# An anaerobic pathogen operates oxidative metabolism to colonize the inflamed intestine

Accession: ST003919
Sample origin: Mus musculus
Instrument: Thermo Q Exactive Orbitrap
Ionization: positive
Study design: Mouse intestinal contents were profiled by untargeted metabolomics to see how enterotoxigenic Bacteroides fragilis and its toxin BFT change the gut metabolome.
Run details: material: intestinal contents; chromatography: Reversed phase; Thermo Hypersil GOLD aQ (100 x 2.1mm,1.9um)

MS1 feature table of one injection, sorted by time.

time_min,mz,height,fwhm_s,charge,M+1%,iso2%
1.15,246.1450,1.9e6,3,-,-,-
1.15,173.1287,1.3e6,2,-,-,-
1.16,255.1340,3.2e6,2,1,12,-
1.16,102.0915,2.4e6,3,-,-,-
1.16,175.0603,1.3e6,3,-,-,-
1.16,86.0969,1.3e6,4,-,-,-
1.16,175.0715,1.1e6,4,-,-,-
1.16,260.1606,4.7e6,2,1,13,-
1.16,288.2031,4.2e6,2,1,12,-
1.16,144.6053,3.6e6,2,-,-,-
1.16,175.1191,2.6e6,2,-,-,-
1.16,275.1238,1.6e6,4,-,-,-
1.16,224.1395,1.4e6,3,-,-,-
1.16,180.1000,1.3e6,2,-,-,-
1.16,348.1766,1.3e6,3,1,18,-
1.16,331.1249,1.1e6,5,-,-,-
1.16,158.0814,1.1e6,4,-,-,-
1.16,404.2142,1.0e6,2,-,-,-
1.16,190.1269,9.7e5,2,-,-,-
1.16,105.0680,9.6e5,2,-,-,-
1.16,293.1344,8.3e5,3,-,-,-
1.16,347.1562,8.1e5,3,-,-,-
1.17,264.1079,3.5e6,3,1,17,-
1.17,230.1137,2.6e6,2,-,-,-
1.17,359.1925,1.8e6,3,1,19,-
1.17,261.1446,1.3e6,2,-,-,-
1.17,360.1765,1.2e6,3,-,-,-
1.17,282.0643,1.1e6,3,-,-,-
1.17,195.1236,1.1e6,2,-,-,-
1.17,166.1208,8.6e5,2,-,-,-
1.17,334.1245,7.3e5,2,-,-,-
1.17,275.1350,7.2e5,4,-,-,-
1.17,219.1341,4.6e6,2,1,10,-
1.17,204.1233,3.7e6,2,1,10,-
1.17,301.1507,3.6e6,3,1,14,-
1.17,173.0923,2.7e6,2,-,-,-
1.17,331.1612,2.3e6,4,1,13,20
1.17,203.1392,2.3e6,2,-,-,-
1.17,290.1347,2.3e6,4,-,-,-
1.17,186.1126,1.5e6,2,-,-,-
1.17,345.1769,1.4e6,2,-,-,-
1.17,274.1034,1.3e6,6,-,-,-
1.17,385.1242,1.3e6,2,-,-,-
1.17,317.1456,1.2e6,2,-,-,-
1.17,128.0819,1.1e6,2,-,-,-
1.17,229.1185,1.1e6,7,-,-,-
1.17,318.1297,1.0e6,4,-,-,-
1.17,274.1874,1.0e6,2,-,-,-
1.17,338.0748,9.5e5,1,-,-,-
1.17,370.1973,8.4e5,2,-,-,-
1.17,202.1075,7.7e5,4,-,-,-
1.17,360.1402,7.3e5,3,-,-,-
1.17,348.1402,7.3e5,4,-,-,-
1.18,130.0976,5.5e6,2,-,-,-
1.18,145.1337,5.0e6,2,1,7,-
1.18,305.1344,2.0e6,7,1,17,-
1.18,302.1347,1.7e6,3,-,-,-
1.18,273.1194,1.5e6,3,-,-,-
1.18,316.1504,7.8e5,3,-,-,-
1.18,156.0656,4.7e6,3,1,7,-
1.18,125.1303,1.7e6,2,-,-,-
1.18,264.1344,8.8e5,2,-,-,-
1.18,144.1021,8.5e5,3,-,-,-
1.18,153.0660,8.5e5,2,-,-,-
1.18,309.0751,7.4e5,3,-,-,-
1.18,280.1392,1.1e6,3,-,-,-
1.18,189.0871,9.5e5,3,-,-,-
1.18,192.1597,7.6e5,2,-,-,-
1.19,247.1290,4.6e6,3,1,11,-
1.19,231.1341,1.3e6,2,-,-,-
1.19,218.1025,8.1e5,3,-,-,-
1.19,190.1075,5.4e6,3,1,9,-
1.19,215.1392,1.8e6,2,-,-,-
1.20,256.0928,2.7e6,2,1,11,-
1.21,188.0919,4.2e6,4,1,9,-
1.22,168.0657,2.4e6,11,-,-,-
1.23,139.0503,8.0e6,3,-,-,-
1.23,259.1290,6.6e6,3,1,12,-
1.23,274.0921,1.0e6,5,-,-,-
1.25,176.0555,1.5e6,3,-,-,-
1.25,160.0605,2.9e6,1,-,-,-
1.26,113.9637,8.7e5,14,-,-,-
1.26,256.1291,9.5e5,4,1,13,-
1.27,210.0608,7.5e5,3,-,-,-
1.28,160.0605,8.6e6,3,1,7,-
1.28,150.0551,8.5e5,9,-,-,-
1.28,393.2858,7.5e5,3,1,21,-
1.29,231.0976,1.5e6,4,-,-,-
1.29,254.1135,8.0e5,4,1,13,-
1.29,98.5122,9.7e5,13,-,-,-
1.30,146.1176,2.2e6,4,1,10,-
1.31,303.1187,8.6e6,3,1,13,1
1.31,130.0864,7.1e6,6,-,-,-
1.31,289.1394,1.0e6,4,1,14,-
1.32,140.0343,7.2e5,1,-,-,-
1.32,133.0318,1.8e6,3,1,6,7
1.32,188.0554,1.0e6,2,-,-,-
1.34,258.1085,1.4e6,7,1,13,-
1.35,304.1503,6.9e6,4,1,13,-
1.36,365.1391,2.1e6,2,1,19,5
1.36,141.9587,8.8e5,12,-,-,-
1.36,153.0660,7.7e5,3,-,-,-
1.37,105.0679,2.1e6,3,-,-,-
1.37,156.0656,4.8e6,1,-,-,-
1.38,259.1038,9.9e5,2,1,10,-
1.38,264.1344,2.8e6,2,1,14,-
1.39,288.2031,5.9e6,2,1,12,-
1.39,173.1287,1.4e6,2,-,-,-
1.39,385.1241,1.1e6,2,-,-,-
1.39,144.6053,4.4e6,2,-,-,-
1.39,166.0725,3.5e6,2,-,-,-
1.39,175.1191,3.0e6,2,1,7,-
1.39,208.1810,7.2e5,2,-,-,-
1.40,180.1001,2.7e6,2,2,14,-
1.40,171.1493,1.9e6,2,-,-,-
1.40,86.0969,1.5e6,2,-,-,-
1.40,202.6108,9.3e5,2,-,-,-
1.40,272.6581,8.1e5,3,-,-,-
1.40,273.0843,7.2e5,2,-,-,-
1.40,247.1289,5.5e6,2,1,13,-
1.40,190.1075,4.6e6,2,1,9,-
1.40,194.6316,4.4e6,2,2,18,-
1.40,288.6586,3.3e6,2,2,18,-
1.40,331.1612,3.2e6,2,1,13,12
1.40,359.1924,2.4e6,2,1,22,-
1.40,187.6237,2.3e6,2,2,25,-
1.40,296.0990,2.1e6,2,-,-,-
1.40,146.0926,2.1e6,2,-,-,-
1.40,294.6895,2.0e6,2,2,36,-
1.40,188.1157,1.5e6,2,-,-,-
1.40,168.0657,1.4e6,2,-,-,-
1.40,244.1294,1.4e6,3,-,-,-
1.40,290.1347,1.4e6,2,-,-,-
1.40,224.1394,1.2e6,2,-,-,-
1.40,297.1445,1.1e6,2,-,-,-
1.40,360.1401,1.1e6,2,-,-,-
1.40,286.1398,9.8e5,2,-,-,-
1.40,216.6265,9.4e5,2,-,-,-
1.40,384.1878,9.4e5,2,-,-,-
1.40,190.1187,9.1e5,2,-,-,-
1.40,231.1342,9.0e5,2,-,-,-
1.40,317.1609,8.9e5,2,-,-,-
1.40,209.1392,8.5e5,2,-,-,-
1.40,215.0930,8.2e5,2,-,-,-
1.40,260.1606,8.2e5,2,-,-,-
1.40,138.0430,8.2e5,2,-,-,-
1.40,260.1242,8.0e5,2,-,-,-
1.40,198.0762,7.7e5,2,-,-,-
1.40,312.1555,7.3e5,2,-,-,-
1.40,277.1396,7.3e5,2,-,-,-
1.40,189.1235,7.0e6,2,1,8,-
1.40,160.0606,6.6e6,2,1,6,-
1.40,259.1290,5.4e6,2,1,13,-
1.40,246.1272,5.4e6,2,2,25,-
1.40,155.0816,5.3e6,2,1,9,-
1.40,188.0919,5.1e6,2,1,12,-
1.40,195.1236,4.8e6,2,2,21,-
1.40,254.0885,4.8e6,2,1,13,-
1.40,159.1130,4.3e6,2,2,21,-
1.40,104.0530,4.3e6,2,-,-,-
1.40,246.1530,4.2e6,5,-,-,-
1.40,231.0977,4.0e6,2,1,12,-
1.40,153.0408,3.9e6,2,-,-,-
1.40,143.1181,3.6e6,2,-,-,-
1.40,174.1183,3.3e6,2,2,20,-
1.40,215.1392,3.2e6,3,1,14,-
1.40,374.2398,3.1e6,2,1,18,-
1.40,345.1405,3.0e6,2,1,22,-
1.40,302.1347,2.9e6,2,1,14,-
1.40,315.1663,2.7e6,2,-,-,-
1.40,168.1133,2.6e6,2,-,-,-
1.40,317.2184,2.6e6,2,-,-,-
1.40,345.1769,2.5e6,2,-,-,-
1.40,285.1558,2.4e6,2,-,-,-
1.40,389.2394,2.3e6,2,-,-,-
1.40,157.1337,2.2e6,2,-,-,-
1.40,331.1248,2.1e6,2,-,-,-
1.40,273.1194,2.1e6,2,-,-,-
1.40,201.6268,2.1e6,2,1,19,-
1.40,126.0550,2.0e6,2,-,-,-
1.40,175.1079,1.9e6,2,-,-,-
1.40,187.1079,1.9e6,2,-,-,-
1.40,154.0976,1.9e6,2,-,-,-
1.40,260.1970,1.8e6,3,-,-,-
1.40,364.1979,1.7e6,2,-,-,-
1.40,362.0860,1.7e6,2,-,-,-
1.40,388.2554,1.7e6,2,-,-,-
1.40,404.2140,1.7e6,2,-,-,-
1.40,240.0980,1.7e6,2,-,-,-
1.40,202.5970,1.6e6,2,-,-,-
1.40,343.1613,1.6e6,2,-,-,-
1.40,256.0928,1.6e6,2,-,-,-
1.40,256.1293,1.5e6,2,-,-,-
1.40,147.1130,1.4e6,2,-,-,-
1.40,210.0624,1.4e6,2,-,-,-
1.40,309.0751,1.4e6,2,-,-,-
1.40,146.1289,1.4e6,2,-,-,-
1.40,286.0969,1.3e6,2,-,-,-
1.40,126.0914,1.3e6,2,-,-,-
1.40,258.1450,1.3e6,2,-,-,-
